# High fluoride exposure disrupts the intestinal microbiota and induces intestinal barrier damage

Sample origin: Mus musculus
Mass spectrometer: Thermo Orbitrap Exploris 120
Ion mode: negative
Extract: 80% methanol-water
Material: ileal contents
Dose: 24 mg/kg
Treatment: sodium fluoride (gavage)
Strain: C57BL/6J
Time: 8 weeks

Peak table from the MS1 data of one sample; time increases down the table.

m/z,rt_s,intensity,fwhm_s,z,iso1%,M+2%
503.249,263,2.3e6,3,1,27,-
881.561,263,5.9e5,1,1,44,-
554.315,264,3.9e6,6,1,38,-
573.789,264,3.0e6,2,2,66,-
500.291,264,1.9e6,3,-,-,-
663.373,264,1.4e6,2,1,41,-
313.119,264,9.6e5,2,-,-,-
671.273,264,8.2e5,2,1,47,-
519.295,264,7.0e5,4,-,-,-
405.187,264,6.9e5,2,-,-,-
509.276,264,3.1e6,2,-,-,-
589.313,264,1.9e6,2,1,28,34
507.379,264,1.9e6,2,1,27,-
539.322,264,1.2e6,3,1,34,-
71.927,264,6.9e5,2,-,-,-
511.291,264,5.8e5,5,-,-,-
537.305,264,5.6e5,3,1,50,-
479.300,264,5.5e5,7,-,-,-
633.363,264,5.3e5,2,-,-,-
501.284,264,3.7e6,3,1,29,-
556.330,264,3.4e6,7,1,33,7
968.693,264,1.6e6,2,1,61,22
569.297,264,1.2e6,3,-,-,-
325.201,264,1.2e6,6,-,-,-
604.261,264,6.2e5,5,-,-,-
439.267,264,6.2e5,2,-,-,-
620.790,264,5.9e5,2,2,86,-
747.267,264,5.5e5,2,-,-,-
566.380,264,3.2e6,2,1,32,-
645.327,264,1.1e6,2,-,-,-
508.270,264,6.9e5,4,-,-,-
414.194,264,6.5e5,3,-,-,-
495.222,265,1.2e6,2,-,-,-
530.359,265,1.1e6,2,-,-,-
387.147,265,7.9e5,4,-,-,-
215.128,265,6.4e5,3,-,-,-
341.196,265,6.3e5,3,-,-,-
493.316,265,5.9e5,3,-,-,-
483.258,265,5.6e5,1,-,-,-
816.463,265,5.5e5,2,-,-,-
907.487,265,5.1e5,2,-,-,-
476.300,265,2.9e6,4,1,41,-
241.092,265,1.2e6,13,-,-,-
448.306,265,1.1e6,2,1,36,-
982.553,265,1.1e6,2,1,48,58
484.354,265,6.7e5,2,-,-,-
495.333,265,5.1e5,3,-,-,-
508.757,265,3.2e6,3,2,37,-
590.245,265,3.1e6,5,1,40,12
459.251,265,2.8e6,3,1,22,23
961.624,265,1.4e6,2,1,59,-
712.900,265,7.7e5,2,-,-,-
845.539,265,5.1e5,2,-,-,-
847.556,266,4.1e6,2,1,49,15
402.231,266,1.5e6,3,1,29,-
906.573,266,1.3e6,3,1,55,-
923.572,266,1.2e6,3,-,-,-
391.248,266,8.2e5,3,-,-,-
830.549,266,7.1e5,5,-,-,-
879.492,266,6.9e5,3,-,-,-
954.565,266,5.5e5,3,-,-,-
455.174,266,5.1e5,9,-,-,-
543.262,266,2.9e6,6,1,30,-
571.342,266,2.6e6,4,1,22,-
425.166,266,1.4e6,6,1,41,-
541.210,266,1.4e6,3,1,41,-
101.281,266,1.2e6,3,-,-,-
500.285,266,1.2e6,4,-,-,-
532.339,266,6.9e5,2,-,-,-
101.392,266,6.5e5,1,-,-,-
936.548,266,6.4e5,2,-,-,-
507.204,266,6.1e5,3,-,-,-
506.313,266,5.4e5,2,-,-,-
677.331,266,4.1e6,2,1,39,-
587.161,266,3.4e6,7,1,50,33
820.495,266,3.3e6,2,1,45,-
675.338,266,2.2e6,3,1,38,-
992.504,266,2.0e6,5,1,62,-
449.181,266,1.6e6,2,-,-,-
491.237,266,1.4e6,4,-,-,-
99.615,266,1.4e6,2,-,-,-
121.810,266,1.2e6,5,-,-,-
227.128,266,1.2e6,2,-,-,-
431.642,266,1.1e6,3,2,56,-
536.322,266,1.1e6,2,-,-,-
431.173,266,1.0e6,3,-,-,-
964.544,266,1.0e6,2,1,64,-
704.903,266,9.0e5,2,2,61,-
286.603,266,8.6e5,13,-,-,-
865.523,266,8.1e5,2,-,-,-
713.402,266,6.6e5,2,-,-,-
794.523,266,6.4e5,3,-,-,-
475.266,266,6.1e5,3,-,-,-
482.188,266,5.8e5,10,-,-,-
496.296,266,5.4e5,10,-,-,-
500.759,266,4.0e6,3,2,61,-
443.256,266,3.6e6,3,1,23,25
583.311,266,1.8e6,3,1,47,-
739.535,266,1.4e6,2,1,51,-
371.152,266,1.3e6,5,-,-,-
